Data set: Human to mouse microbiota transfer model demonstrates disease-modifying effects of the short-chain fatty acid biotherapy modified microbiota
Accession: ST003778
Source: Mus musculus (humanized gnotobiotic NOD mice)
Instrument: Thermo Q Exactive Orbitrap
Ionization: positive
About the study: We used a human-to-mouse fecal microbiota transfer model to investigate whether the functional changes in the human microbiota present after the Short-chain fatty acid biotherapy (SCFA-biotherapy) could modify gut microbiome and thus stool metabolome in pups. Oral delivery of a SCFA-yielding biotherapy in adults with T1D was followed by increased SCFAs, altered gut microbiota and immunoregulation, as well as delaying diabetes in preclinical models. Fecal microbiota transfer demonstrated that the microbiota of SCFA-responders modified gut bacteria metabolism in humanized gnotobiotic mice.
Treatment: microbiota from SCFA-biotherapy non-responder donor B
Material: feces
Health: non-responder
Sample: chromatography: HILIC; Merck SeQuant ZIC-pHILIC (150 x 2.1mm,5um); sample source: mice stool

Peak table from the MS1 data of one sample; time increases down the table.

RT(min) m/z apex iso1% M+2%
10.75 344.165 2.3e6 - -
10.75 206.066 2.1e6 - -
10.75 266.113 2.1e6 - -
10.75 144.045 1.5e6 - -
10.75 246.017 1.3e6 - -
10.75 211.070 1.3e6 - -
10.75 192.066 1.2e6 - -
10.75 323.124 1.2e6 - -
10.75 380.134 1.0e6 - -
10.76 291.156 1.8e6 - -
10.76 381.166 1.4e6 - -
10.76 217.108 1.1e6 - -
10.78 298.091 1.7e6 - -
10.78 333.134 1.6e6 - -
10.78 532.217 1.4e6 - -
10.78 396.180 1.2e6 - -
10.78 286.174 1.0e6 - -
10.79 300.120 3.3e6 31 -
10.79 379.171 3.2e6 - -
10.79 314.122 3.1e6 - -
10.79 392.156 2.0e6 - -
10.79 401.154 1.3e6 - -
10.79 234.088 1.2e6 - -
10.79 459.078 1.1e6 - -
10.79 199.108 1.0e6 - -
10.81 252.025 3.9e6 - -
10.81 167.082 3.7e6 - -
10.81 214.071 2.4e6 - -
10.81 332.182 1.9e6 - -
10.81 508.144 1.3e6 - -
10.81 354.118 1.1e6 - -
10.81 148.039 1.0e6 - -
10.82 254.138 3.3e6 - -
10.82 227.128 3.3e6 - -
10.82 272.125 2.7e6 - -
10.82 233.113 1.7e6 - -
10.82 333.116 1.3e6 - -
10.82 116.050 1.1e6 - -
10.82 360.129 1.0e6 - -
10.84 244.129 3.8e6 - -
10.84 196.072 2.3e6 - -
10.84 187.058 2.0e6 - -
10.84 165.076 1.9e6 - -
10.84 134.060 1.9e6 - -
10.84 559.152 1.3e6 - -
10.84 353.134 1.2e6 - -
10.84 208.141 1.1e6 - -
10.84 333.166 1.1e6 - -
10.84 341.131 1.1e6 - -
10.85 453.235 5.2e6 26 -
10.85 271.081 2.7e6 - -
10.85 232.082 2.7e6 - -
10.85 288.143 2.7e6 - -
10.85 361.167 1.9e6 - -
10.85 291.128 1.9e6 - -
10.85 406.172 1.8e6 - -
10.85 382.162 1.5e6 - -
10.85 310.091 1.2e6 - -
10.85 483.218 1.2e6 - -
10.85 225.123 1.1e6 - -
10.87 498.124 2.5e6 44 -
10.87 324.111 2.3e6 - -
10.87 368.154 2.2e6 - -
10.87 147.065 1.7e6 - -
10.87 537.170 1.5e6 - -
10.87 263.103 1.4e6 - -
10.87 415.115 1.2e6 - -
10.88 290.086 3.6e6 - -
10.88 202.119 2.7e6 - -
10.88 349.152 2.3e6 - -
10.88 265.119 2.1e6 - -
10.88 342.156 2.0e6 - -
10.88 244.155 2.0e6 - -
10.88 214.119 1.9e6 - -
10.88 383.182 1.6e6 - -
10.88 138.043 1.5e6 - -
10.88 299.160 1.5e6 - -
10.88 159.064 1.4e6 - -
10.88 222.088 1.2e6 - -
10.88 278.112 1.2e6 - -
10.88 183.096 1.1e6 - -
10.90 175.079 4.8e6 26 -
10.90 313.052 1.2e6 - -
10.90 305.134 1.1e6 - -
10.91 192.124 1.0e6 - -
10.91 321.145 1.0e6 - -
10.93 295.142 3.3e6 - -
10.93 421.158 2.0e6 - -
10.93 266.089 1.9e6 - -
10.93 153.060 1.6e6 - -
10.93 205.119 1.4e6 - -
10.93 411.186 1.3e6 - -
10.93 255.098 1.1e6 - -
10.93 389.203 1.0e6 - -
10.94 196.108 3.5e6 - -
10.94 302.155 3.4e6 - -
10.94 260.103 1.1e6 - -
10.96 334.177 3.2e6 - -
10.96 225.098 1.4e6 - -
10.96 231.107 1.1e6 - -
10.97 295.165 1.5e6 - -
10.99 319.150 2.7e6 - -
10.99 227.103 1.3e6 - -
11.00 214.108 2.8e6 - -
11.00 218.113 1.1e6 - -
11.00 132.092 1.1e6 - -
11.00 172.072 1.0e6 - -
11.02 148.061 3.6e6 - -
11.02 225.113 2.5e6 - -
11.02 359.145 1.8e6 - -
11.02 305.150 1.5e6 - -
11.02 304.176 1.1e6 - -
11.02 132.066 1.1e6 - -
11.04 289.092 4.0e6 - -
11.04 243.123 3.7e6 - -
11.04 213.087 2.6e6 - -
11.04 227.114 2.2e6 - -
11.04 297.181 2.0e6 - -
11.04 328.161 1.5e6 - -
11.04 384.188 1.5e6 - -
11.04 241.107 1.5e6 - -
11.04 199.080 1.4e6 - -
11.04 323.161 1.1e6 - -
11.05 210.077 2.8e6 - -
11.05 179.107 2.0e6 - -
11.05 374.217 1.7e6 - -
11.05 414.139 1.2e6 - -
11.05 92.110 1.1e6 - -
11.05 178.054 1.0e6 - -
11.07 375.192 5.4e6 25 -
11.07 174.124 5.3e6 - -
11.07 265.105 3.1e6 - -
11.07 178.108 2.6e6 - -
11.07 203.103 2.5e6 - -
11.07 332.150 1.8e6 - -
11.07 141.114 1.2e6 - -
11.07 315.155 1.2e6 - -
11.08 278.089 3.6e6 - -
11.08 178.072 2.9e6 - -
11.08 236.067 2.0e6 - -
11.08 327.154 1.3e6 - -
11.08 440.205 1.1e6 - -
11.08 129.066 1.1e6 - -
11.08 394.169 1.0e6 - -
11.10 100.076 1.6e6 - -
11.10 284.135 1.4e6 - -
11.10 334.093 1.4e6 - -
11.11 269.112 2.6e6 - -
11.11 118.077 2.0e6 - -
11.11 311.160 1.8e6 - -
11.11 147.077 1.6e6 - -
11.11 278.150 1.6e6 - -
11.11 422.165 1.0e6 - -
11.13 252.087 2.8e6 - -
11.13 187.072 2.5e6 - -
11.13 282.108 2.2e6 - -
11.13 371.182 1.4e6 - -
11.13 299.173 1.4e6 - -
11.14 176.129 2.4e6 - -
11.14 291.107 1.5e6 - -
11.14 387.187 1.4e6 - -
11.14 227.053 1.2e6 - -
11.14 209.093 1.2e6 - -
11.16 378.176 4.9e6 - -
11.16 412.146 2.7e6 - -
11.16 298.115 2.3e6 - -
11.16 292.166 1.5e6 - -
11.16 118.100 1.4e6 - -
11.16 289.174 1.2e6 - -
11.16 275.160 1.1e6 - -
11.17 176.092 4.8e6 - -
11.17 274.128 1.7e6 - -
11.17 245.186 1.3e6 - -
11.17 352.160 1.2e6 - -
11.19 202.108 4.5e6 - -
11.19 300.144 2.1e6 - -
11.19 285.144 1.3e6 - -
11.19 298.150 1.3e6 - -
11.19 266.160 1.1e6 - -
11.20 225.082 3.9e6 - -
11.20 203.140 2.4e6 - -
11.22 188.103 1.8e6 - -
11.22 300.106 1.4e6 - -
11.22 351.176 1.0e6 - -
11.23 118.078 3.0e6 - -
11.23 291.143 2.6e6 - -
11.23 172.097 1.2e6 - -
11.23 211.095 1.2e6 - -
11.23 409.172 1.1e6 - -
11.25 236.128 2.5e6 - -
11.25 112.051 2.5e6 - -
11.25 195.114 2.4e6 - -
11.25 118.102 2.1e6 - -
11.25 265.155 1.9e6 - -
11.25 118.097 1.6e6 - -
11.25 231.086 1.5e6 - -
11.25 375.158 1.2e6 - -
11.25 397.162 1.1e6 - -
11.25 415.175 1.1e6 - -
11.26 325.139 1.8e6 - -
